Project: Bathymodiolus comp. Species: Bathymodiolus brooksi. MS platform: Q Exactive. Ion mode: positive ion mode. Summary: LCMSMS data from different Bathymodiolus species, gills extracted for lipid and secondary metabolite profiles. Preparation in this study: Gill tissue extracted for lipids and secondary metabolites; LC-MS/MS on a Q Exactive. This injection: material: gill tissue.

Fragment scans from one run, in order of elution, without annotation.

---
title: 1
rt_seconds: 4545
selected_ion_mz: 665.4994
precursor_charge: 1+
x: [148.013, 558.486, 540.475, 130.003, 559.488, 90.977, 541.480, 226.952, 198.956, 216.922, 158.964, 80.949, 548.669, 500.483, 101.972, 562.690, 62.982, 552.635, 82.946, 580.660, 550.656]
height: [10000, 7783, 6182, 2142, 1421, 1301, 983, 929, 837, 695, 692, 551, 462, 386, 254, 242, 152, 144, 113, 106, 100]

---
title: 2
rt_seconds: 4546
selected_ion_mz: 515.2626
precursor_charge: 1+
x: [515.263, 90.977, 158.964, 80.948, 59.050, 107.967, 226.951, 185.115, 447.293, 395.312, 243.941, 206.955, 384.728, 386.746, 412.760, 435.304, 497.222, 175.954, 512.328, 492.414, 142.939, 121.084]
height: [10000, 1201, 767, 737, 657, 410, 193, 188, 175, 151, 137, 136, 128, 127, 101, 99, 97, 92, 88, 88, 83, 78]

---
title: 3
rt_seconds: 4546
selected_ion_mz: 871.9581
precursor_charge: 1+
x: [495.889, 90.977, 226.951, 481.873, 158.964, 216.923, 496.891, 469.839, 80.948, 423.832, 437.848, 483.854, 146.982, 621.486, 494.895, 439.824, 369.909, 745.488, 687.481, 218.920, 493.893, 735.472, 405.823, 355.893, 409.816, 71.086, 391.808, 367.790, 453.842, 82.945, 829.724, 95.086, 107.896, 121.114]
height: [10000, 4380, 2881, 2783, 2761, 2026, 1858, 1754, 1642, 1489, 1267, 1175, 629, 592, 539, 497, 459, 454, 451, 411, 403, 403, 399, 386, 363, 338, 323, 297, 289, 280, 279, 275, 252, 234]

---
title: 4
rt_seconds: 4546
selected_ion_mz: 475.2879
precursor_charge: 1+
x: [475.283, 429.282, 339.158, 322.952, 90.977, 107.050, 80.948, 261.887, 142.939, 294.994, 313.198, 220.885, 323.923, 382.835, 294.959, 430.286, 77.969, 135.003, 82.945, 304.940, 371.238, 149.060]
height: [10000, 687, 495, 278, 275, 210, 198, 163, 122, 121, 118, 108, 106, 87, 87, 61, 56, 55, 54, 54, 53, 52]

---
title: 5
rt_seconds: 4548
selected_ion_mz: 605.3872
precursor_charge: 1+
x: [605.387, 216.923, 90.977, 80.948, 226.951, 158.964, 206.894, 128.953, 218.918, 264.930, 416.323, 398.412, 158.976]
height: [10000, 1180, 699, 568, 419, 349, 341, 81, 55, 53, 51, 51, 50]

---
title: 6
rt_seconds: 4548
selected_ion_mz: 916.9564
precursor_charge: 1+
x: [226.951, 395.887, 90.977, 409.902, 216.922, 158.964, 381.871, 470.802, 456.788, 146.982, 498.833, 337.845, 80.948, 512.850, 484.820, 351.861, 364.867, 413.900, 319.834, 86.097, 442.771, 454.809, 427.914, 363.857, 396.888, 367.857, 499.840, 627.202, 350.853, 626.704, 218.921, 396.764, 770.499, 485.827, 410.904, 82.945]
height: [10000, 9272, 8594, 6709, 4832, 4424, 4250, 2947, 2103, 2028, 1910, 1874, 1791, 1764, 1763, 1689, 1493, 1464, 919, 897, 886, 850, 816, 779, 723, 707, 703, 667, 607, 599, 583, 570, 562, 551, 535, 532]

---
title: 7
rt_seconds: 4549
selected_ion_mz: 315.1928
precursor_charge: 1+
x: [254.212, 254.248, 269.267, 102.948, 163.006, 66.971, 62.982, 116.964, 270.243, 144.995, 197.920, 255.215, 270.271, 84.081, 240.232, 255.157, 255.252, 268.264, 220.883, 145.967, 118.943, 119.951, 308.807, 218.190, 57.936, 84.938, 90.977]
height: [10000, 5495, 3925, 1015, 897, 686, 666, 641, 635, 600, 590, 579, 532, 531, 494, 488, 414, 248, 243, 234, 231, 228, 223, 223, 214, 205, 204]

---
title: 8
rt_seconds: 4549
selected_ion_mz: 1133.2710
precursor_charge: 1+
x: [1133.272, 90.977, 226.951, 158.964, 216.924, 80.948, 687.482, 146.982, 239.096, 91.058, 732.460, 255.054, 734.463, 167.980, 770.500, 329.970, 86.879, 374.172, 150.053]
height: [10000, 1738, 1663, 1499, 508, 474, 465, 212, 189, 168, 149, 122, 120, 119, 117, 116, 113, 106, 103]

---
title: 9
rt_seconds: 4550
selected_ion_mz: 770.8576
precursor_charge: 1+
x: [226.951, 482.754, 496.770, 468.738, 90.977, 516.760, 498.750, 158.964, 572.821, 216.923, 578.795, 558.810, 184.073, 454.722, 470.716, 530.773, 484.731, 497.770, 80.948, 488.730, 512.764, 480.752, 483.756, 481.758, 564.780, 502.744, 542.777, 528.762, 440.708, 540.797, 510.784, 495.775, 456.705, 467.743, 472.696, 544.789]
height: [10000, 9434, 5732, 4182, 3228, 2986, 2793, 2695, 2502, 1792, 1669, 1516, 1353, 1323, 1282, 1278, 1210, 1051, 934, 915, 914, 890, 870, 867, 843, 831, 788, 725, 723, 689, 645, 611, 578, 557, 523, 509]

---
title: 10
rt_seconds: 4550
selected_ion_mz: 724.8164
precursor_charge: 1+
x: [468.739, 482.756, 454.721, 90.977, 226.951, 562.692, 456.702, 484.733, 158.964, 502.743, 576.709, 548.677, 578.686, 216.923, 504.782, 519.762, 544.790, 590.724, 440.708, 80.948, 508.719, 522.733, 577.689, 505.753, 474.715, 518.791, 592.703, 549.813, 198.957, 470.719, 472.698, 541.772, 560.684, 507.767, 564.668, 608.698]
height: [10000, 9058, 8037, 7959, 4775, 4761, 4302, 4124, 3625, 3625, 3306, 3237, 3152, 3096, 3027, 2698, 2593, 2585, 2544, 2457, 2430, 2404, 2307, 2146, 2142, 2133, 2108, 2041, 1985, 1968, 1956, 1880, 1823, 1820, 1807, 1761]

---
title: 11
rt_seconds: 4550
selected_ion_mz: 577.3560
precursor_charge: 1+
x: [577.354, 90.977, 158.964, 226.951, 80.948, 505.329, 487.319, 216.922, 198.956, 188.927, 383.015, 345.187, 82.945, 287.146, 62.982, 294.956, 517.330, 383.183, 236.906, 405.335, 479.280, 281.999, 149.854, 403.227, 132.173, 101.060, 91.113]
height: [10000, 2455, 1613, 581, 442, 327, 312, 287, 243, 141, 137, 109, 105, 105, 105, 97, 81, 76, 71, 69, 68, 66, 65, 64, 56, 55, 51]

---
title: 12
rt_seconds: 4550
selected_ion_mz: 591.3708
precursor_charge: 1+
x: [591.371, 90.977, 158.964, 226.951, 80.948, 545.362, 216.922, 387.012, 82.945, 62.982, 218.920, 200.953, 172.977, 391.469, 233.958, 106.049]
height: [10000, 1420, 570, 515, 441, 427, 382, 130, 122, 93, 84, 80, 78, 77, 72, 62]

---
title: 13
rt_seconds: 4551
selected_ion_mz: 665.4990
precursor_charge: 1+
x: [148.013, 558.485, 540.475, 130.003, 90.977, 559.489, 541.480, 198.957, 226.951, 158.964, 216.923, 548.677, 80.948, 500.479, 62.982, 562.691, 101.972, 218.920, 82.946, 262.253, 530.665, 546.659]
height: [10000, 7417, 5542, 2051, 1182, 1157, 919, 786, 779, 594, 488, 469, 321, 255, 206, 197, 126, 126, 112, 111, 106, 101]

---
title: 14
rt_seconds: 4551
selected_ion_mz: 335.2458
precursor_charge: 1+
x: [274.193, 238.217, 303.141, 62.983, 90.977, 80.948, 219.875, 308.808, 253.882, 320.904, 102.949, 82.946, 324.900, 132.959, 116.964, 119.951, 208.884, 144.959, 285.816, 275.198, 236.879, 118.944, 220.884, 225.886, 250.894, 163.006, 218.868, 324.856, 269.876, 254.889, 226.894, 85.946, 114.949, 103.956, 203.881, 239.221]
height: [10000, 6797, 3914, 2080, 2041, 1975, 1608, 896, 878, 856, 848, 800, 762, 711, 710, 709, 694, 664, 650, 646, 637, 609, 606, 579, 549, 544, 541, 526, 515, 507, 492, 485, 455, 288, 279, 275]

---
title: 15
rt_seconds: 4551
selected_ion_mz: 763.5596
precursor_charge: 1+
x: [226.951, 90.977, 164.008, 763.571, 158.964, 120.966, 218.920, 623.500, 216.922, 198.974, 80.948, 748.537, 601.518, 95.086, 271.095, 146.982, 622.485, 257.078, 341.304, 747.528, 226.973, 272.101, 600.508, 82.946, 621.483, 198.958, 243.062, 62.982, 354.896, 93.070, 86.097, 325.017, 81.071, 489.396, 184.073, 290.247]
height: [10000, 6191, 5073, 4619, 4424, 4329, 4185, 3821, 2493, 2484, 1865, 1472, 1414, 1022, 1012, 991, 967, 590, 559, 545, 522, 494, 464, 461, 455, 451, 429, 414, 360, 355, 349, 343, 338, 336, 321, 301]

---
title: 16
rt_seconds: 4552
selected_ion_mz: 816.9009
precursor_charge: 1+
x: [495.890, 90.977, 226.951, 158.964, 400.799, 496.771, 434.805, 386.785, 216.923, 414.816, 372.770, 406.774, 448.820, 420.791, 481.875, 358.753, 437.848, 80.948, 432.826, 404.794, 439.829, 423.833, 392.758, 483.852, 469.836, 482.755, 496.888, 494.894, 184.074, 446.841, 218.920, 469.270, 390.778, 468.858, 428.834, 490.868]
height: [10000, 6670, 6118, 4165, 3701, 3494, 3479, 3328, 3289, 3110, 2900, 2861, 2744, 2502, 2478, 2302, 2273, 1995, 1908, 1870, 1779, 1748, 1661, 1089, 1075, 1030, 1028, 1005, 889, 883, 865, 848, 828, 806, 757, 728]

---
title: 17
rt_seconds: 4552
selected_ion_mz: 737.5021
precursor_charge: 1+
x: [737.502, 90.977, 226.951, 158.964, 216.922, 164.009, 80.948, 120.967, 82.946, 596.471, 218.921, 339.159, 496.728, 313.276, 71.086, 595.469, 573.488, 137.034, 83.086]
height: [10000, 1931, 1285, 892, 646, 579, 530, 497, 193, 176, 168, 153, 133, 128, 123, 117, 107, 102, 96]

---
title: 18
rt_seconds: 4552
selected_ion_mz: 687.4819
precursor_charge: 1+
x: [687.482, 90.977, 169.995, 226.951, 158.964, 216.923, 80.949, 218.920, 151.985, 82.946, 62.983, 547.471, 588.770, 647.500, 599.732, 541.487, 343.344, 416.413, 351.665]
height: [10000, 1880, 1631, 1586, 1144, 902, 656, 651, 382, 361, 189, 120, 118, 106, 105, 105, 103, 99, 90]

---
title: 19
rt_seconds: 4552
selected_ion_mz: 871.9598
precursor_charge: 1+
x: [495.891, 226.952, 90.977, 481.875, 158.964, 496.888, 437.848, 146.982, 216.923, 423.832, 80.949, 469.839, 687.483, 483.855, 621.488, 494.894, 369.910, 409.816, 218.920, 493.891, 439.827, 82.945, 482.872, 86.097, 405.820, 688.482, 453.845, 814.515, 760.972, 71.086, 200.798, 530.683, 467.862, 303.297, 403.803, 95.086]
height: [10000, 4119, 3423, 3193, 2373, 1946, 1781, 1691, 1594, 1462, 1426, 1246, 1240, 1190, 1018, 643, 638, 629, 608, 584, 501, 489, 455, 449, 411, 368, 363, 347, 338, 337, 312, 305, 296, 285, 281, 276]

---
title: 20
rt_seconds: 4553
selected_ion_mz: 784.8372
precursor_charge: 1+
x: [90.977, 510.749, 226.952, 184.074, 158.964, 216.923, 80.948, 496.733, 524.765, 167.980, 512.726, 482.755, 468.742, 240.968, 191.977, 62.983, 508.756, 742.745, 198.956, 169.883, 352.070]
height: [10000, 9277, 7588, 7153, 5732, 4163, 3560, 3472, 2754, 1519, 1261, 1248, 1034, 842, 838, 817, 797, 786, 704, 684, 651]

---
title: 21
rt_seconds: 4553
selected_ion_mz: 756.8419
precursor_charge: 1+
x: [90.977, 688.484, 226.951, 184.074, 158.964, 216.922, 80.948, 689.482, 218.919, 687.477, 468.734, 427.212, 109.101, 525.832]
height: [10000, 8799, 8198, 6060, 5034, 4597, 3237, 2725, 1180, 822, 771, 765, 627, 571]

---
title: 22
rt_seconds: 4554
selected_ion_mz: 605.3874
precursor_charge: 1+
x: [605.387, 216.923, 90.977, 80.948, 158.964, 226.952, 206.895, 82.945, 62.982, 128.953, 545.363, 171.104]
height: [10000, 1226, 959, 577, 522, 449, 335, 84, 78, 64, 58, 50]

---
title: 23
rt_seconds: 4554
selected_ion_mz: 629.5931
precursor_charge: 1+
x: [268.263, 240.232, 90.977, 226.952, 158.964, 301.284, 329.315, 301.141, 80.948, 216.922, 82.946, 610.592, 629.596, 69.071, 549.308, 611.595, 230.938, 218.920, 59.050, 627.918, 269.267, 57.071, 470.547, 95.086, 292.758, 528.667, 290.245, 62.982, 89.060, 551.106, 126.079, 94.029]
height: [10000, 8354, 6792, 4304, 3518, 2993, 2220, 2213, 2207, 1947, 1282, 480, 472, 451, 438, 395, 393, 378, 364, 359, 341, 341, 334, 318, 300, 285, 284, 279, 275, 271, 261, 251]

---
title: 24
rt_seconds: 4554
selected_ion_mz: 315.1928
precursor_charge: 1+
x: [254.212, 254.248, 269.267, 102.949, 163.006, 255.215, 270.243, 255.157, 144.995, 90.977, 62.982, 270.270, 116.964, 197.920, 268.264, 215.089, 240.233, 84.081, 218.190, 220.883, 118.943, 132.959, 80.948, 255.251, 283.285]
height: [10000, 5687, 3442, 832, 830, 734, 642, 610, 548, 505, 454, 447, 446, 427, 416, 400, 399, 388, 349, 334, 326, 290, 278, 263, 250]

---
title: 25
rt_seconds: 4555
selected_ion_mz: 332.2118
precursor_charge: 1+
x: [332.212, 270.270, 269.267, 268.263, 271.273, 98.985]
height: [10000, 3349, 973, 423, 330, 293]

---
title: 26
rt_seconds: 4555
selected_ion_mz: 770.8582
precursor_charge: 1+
x: [226.951, 482.754, 496.771, 468.738, 90.977, 158.964, 498.750, 516.759, 572.823, 216.922, 454.722, 470.717, 578.794, 558.807, 483.756, 481.755, 530.776, 497.764, 80.948, 564.776, 184.073, 528.760, 480.755, 484.736, 488.727, 542.776, 440.708, 499.751, 502.745, 512.765, 472.699, 495.774, 510.785, 362.928, 508.718, 67.090]
height: [10000, 8105, 5708, 4175, 3469, 3142, 2920, 2837, 2351, 1810, 1322, 1288, 1115, 1091, 1086, 1085, 1037, 1020, 1001, 915, 901, 778, 730, 726, 682, 657, 634, 626, 599, 592, 585, 559, 539, 535, 534, 493]

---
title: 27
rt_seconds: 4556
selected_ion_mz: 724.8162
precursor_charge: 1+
x: [482.754, 468.738, 90.977, 454.722, 226.951, 576.705, 484.732, 456.701, 562.690, 504.780, 158.964, 544.786, 502.740, 522.733, 519.763, 80.949, 505.750, 592.703, 216.922, 549.811, 548.675, 590.720, 474.713, 560.682, 578.683, 486.713, 555.784, 564.670, 440.708, 561.690, 518.787, 594.680, 488.726, 622.713, 541.769, 591.701]
height: [10000, 9951, 8545, 7808, 5874, 4912, 4866, 4617, 4404, 4287, 4282, 4282, 4058, 3608, 3472, 3252, 3181, 3044, 2949, 2903, 2883, 2744, 2581, 2566, 2549, 2542, 2505, 2463, 2458, 2214, 2126, 2000, 1963, 1962, 1935, 1893]

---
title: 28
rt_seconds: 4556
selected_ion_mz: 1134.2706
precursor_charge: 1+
x: [1134.266, 90.977, 226.951, 158.964, 216.923, 80.948, 786.495, 687.480, 732.459, 1110.625, 794.502, 518.465, 229.049, 119.110, 659.669, 636.235, 219.220, 167.980, 83.086]
height: [10000, 2159, 2128, 1394, 630, 500, 287, 277, 211, 191, 162, 150, 149, 137, 129, 127, 117, 117, 106]

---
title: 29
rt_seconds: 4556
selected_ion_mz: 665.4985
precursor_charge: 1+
x: [148.013, 558.486, 540.475, 130.003, 559.490, 90.977, 541.479, 198.957, 226.952, 158.964, 80.948, 216.923, 548.676, 500.483, 62.982, 218.920, 562.690, 594.675, 546.665, 101.972, 552.639, 532.643, 550.654, 580.667, 530.670, 564.669, 518.630]
height: [10000, 8364, 5732, 2257, 1425, 1120, 909, 866, 836, 671, 458, 375, 357, 279, 244, 239, 239, 219, 133, 132, 129, 128, 116, 112, 111, 104, 101]

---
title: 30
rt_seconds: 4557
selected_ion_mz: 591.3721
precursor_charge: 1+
x: [591.371, 90.977, 158.964, 216.923, 226.951, 80.948, 545.362, 387.011, 487.319, 218.920, 423.882, 279.920, 99.114, 167.070, 105.134]
height: [10000, 1481, 711, 583, 549, 527, 410, 290, 108, 98, 87, 87, 86, 85, 75]

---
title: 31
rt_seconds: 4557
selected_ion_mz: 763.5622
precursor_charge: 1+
x: [763.563, 271.094, 226.951, 748.534, 90.977, 623.500, 164.008, 747.530, 218.919, 120.966, 257.078, 158.964, 272.099, 198.974, 216.923, 243.063, 80.949, 218.054, 749.538, 601.518, 219.063, 82.945, 622.486, 198.957, 57.071, 95.086, 256.070, 621.484, 626.422, 341.304, 206.055, 146.983, 71.086, 205.047, 258.082, 86.097]
height: [10000, 3572, 3345, 2964, 2120, 1912, 1868, 1831, 1807, 1781, 1753, 1520, 1375, 1220, 1203, 1121, 980, 875, 558, 555, 501, 482, 245, 211, 208, 200, 197, 195, 184, 182, 174, 170, 167, 166, 154, 152]

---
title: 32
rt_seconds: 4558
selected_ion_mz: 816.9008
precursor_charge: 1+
x: [495.890, 90.977, 226.952, 158.964, 386.784, 414.813, 448.823, 216.922, 400.799, 434.806, 496.770, 80.948, 423.832, 372.770, 481.875, 406.776, 420.791, 469.841, 439.826, 482.757, 432.824, 437.848, 358.753, 483.856, 482.878, 418.809, 404.796, 446.838, 510.784, 120.966, 376.762, 218.919, 146.982, 409.816, 450.854, 391.805]
height: [10000, 6821, 5244, 3767, 3762, 3584, 3530, 3403, 3066, 2866, 2727, 2634, 2369, 2297, 2242, 1820, 1744, 1711, 984, 944, 897, 896, 872, 831, 814, 804, 757, 726, 711, 709, 708, 684, 677, 660, 637, 619]

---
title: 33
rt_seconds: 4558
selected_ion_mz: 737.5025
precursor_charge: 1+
x: [737.503, 90.977, 226.951, 158.964, 216.923, 80.948, 120.966, 164.009, 595.472, 596.479, 339.159, 218.920, 198.958, 62.982, 560.693, 574.711, 82.946, 575.709, 83.086, 206.895]
height: [10000, 1545, 953, 828, 580, 511, 483, 355, 158, 136, 111, 105, 102, 94, 91, 79, 75, 73, 73, 70]

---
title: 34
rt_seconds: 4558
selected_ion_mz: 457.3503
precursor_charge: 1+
x: [457.350, 90.977, 129.052, 294.957, 80.948, 203.881, 275.939, 59.050, 220.884, 308.973, 107.967, 308.937, 268.905, 280.941, 336.802, 294.925, 250.894, 308.807, 158.964, 312.969, 218.868, 208.884, 320.807, 263.903, 69.071, 293.951, 82.945, 311.861, 247.906, 264.910, 240.911, 290.964, 219.876, 261.921, 259.944, 322.955]
height: [10000, 790, 790, 418, 384, 351, 319, 309, 278, 244, 187, 177, 120, 111, 108, 99, 95, 91, 82, 81, 78, 77, 73, 71, 66, 64, 64, 64, 62, 61, 61, 61, 60, 57, 56, 55]

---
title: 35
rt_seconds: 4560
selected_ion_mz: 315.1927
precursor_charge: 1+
x: [254.212, 254.248, 269.267, 163.006, 102.949, 270.243, 255.215, 255.156, 116.964, 62.983, 240.232, 144.995, 90.977, 220.884, 197.920, 270.271, 84.081, 70.066, 268.264, 255.253, 80.948, 132.959]
height: [10000, 5418, 3028, 1010, 886, 679, 659, 644, 613, 613, 590, 590, 478, 453, 413, 401, 389, 376, 345, 297, 214, 209]

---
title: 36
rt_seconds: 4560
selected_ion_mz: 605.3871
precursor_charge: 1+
x: [605.387, 216.922, 80.948, 90.977, 158.964, 226.952, 206.893, 128.954, 534.650, 57.071, 148.983, 218.920, 523.063, 82.945, 599.566]
height: [10000, 1058, 688, 575, 408, 336, 243, 75, 57, 57, 56, 54, 53, 53, 53]

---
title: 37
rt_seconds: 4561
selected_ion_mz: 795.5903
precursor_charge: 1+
x: [763.561, 764.566, 271.094, 90.977, 747.532, 226.951, 257.078, 762.552, 158.964, 721.516, 233.078, 748.540, 243.063, 146.982, 216.923, 344.071, 80.948, 765.566, 272.099, 184.074, 231.064, 218.056, 734.554, 287.090, 735.539, 412.133, 749.536, 86.097, 205.048, 720.541, 722.521, 83.086, 82.945, 733.547, 97.102, 168.078]
height: [10000, 6359, 5890, 4673, 3548, 3527, 3020, 2979, 2831, 2781, 2231, 2205, 1986, 1779, 1756, 1603, 1593, 1569, 1381, 1374, 1334, 1259, 1243, 1198, 1104, 970, 600, 515, 508, 508, 504, 475, 451, 435, 432, 421]

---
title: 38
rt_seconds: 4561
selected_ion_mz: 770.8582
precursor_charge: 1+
x: [226.951, 482.754, 496.770, 468.738, 498.749, 516.759, 90.977, 158.964, 572.820, 216.923, 454.724, 530.772, 483.753, 558.808, 564.783, 184.073, 80.948, 528.759, 542.776, 578.794, 512.764, 481.755, 497.767, 470.714, 472.697, 488.728, 484.735, 510.785, 502.745, 440.710, 480.753, 508.717, 603.838, 540.808, 467.741, 515.762]
height: [10000, 9375, 6279, 4011, 3604, 3237, 3184, 3154, 2340, 2222, 1471, 1354, 1133, 1125, 1105, 1087, 1066, 1038, 1029, 995, 991, 987, 981, 952, 865, 842, 822, 795, 720, 714, 640, 629, 583, 540, 322, 309]

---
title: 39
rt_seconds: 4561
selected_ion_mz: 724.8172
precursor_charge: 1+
x: [468.739, 482.754, 454.723, 90.977, 456.701, 576.707, 226.951, 484.732, 502.743, 562.688, 548.678, 504.780, 578.684, 590.720, 544.789, 522.734, 158.964, 592.701, 555.785, 622.711, 440.706, 470.720, 80.948, 519.765, 546.662, 216.923, 564.672, 505.750, 574.697, 549.811, 541.769, 560.677, 490.763, 556.716, 474.709, 486.718]
height: [10000, 8096, 7129, 5674, 4968, 4468, 4307, 3711, 3254, 3247, 3210, 3062, 3010, 3008, 2942, 2920, 2917, 2433, 2388, 2300, 2289, 2238, 2228, 2181, 2145, 2090, 2072, 2058, 2013, 1996, 1963, 1890, 1885, 1812, 1740, 1631]

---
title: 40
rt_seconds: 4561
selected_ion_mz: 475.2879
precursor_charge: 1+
x: [475.283, 429.282, 339.157, 322.952, 90.977, 107.049, 80.948, 294.993, 261.887, 313.199, 149.060, 220.885, 77.970, 294.960, 304.940, 308.972, 382.839, 336.801]
height: [10000, 721, 533, 310, 261, 203, 173, 149, 117, 109, 108, 101, 99, 94, 62, 61, 56, 53]
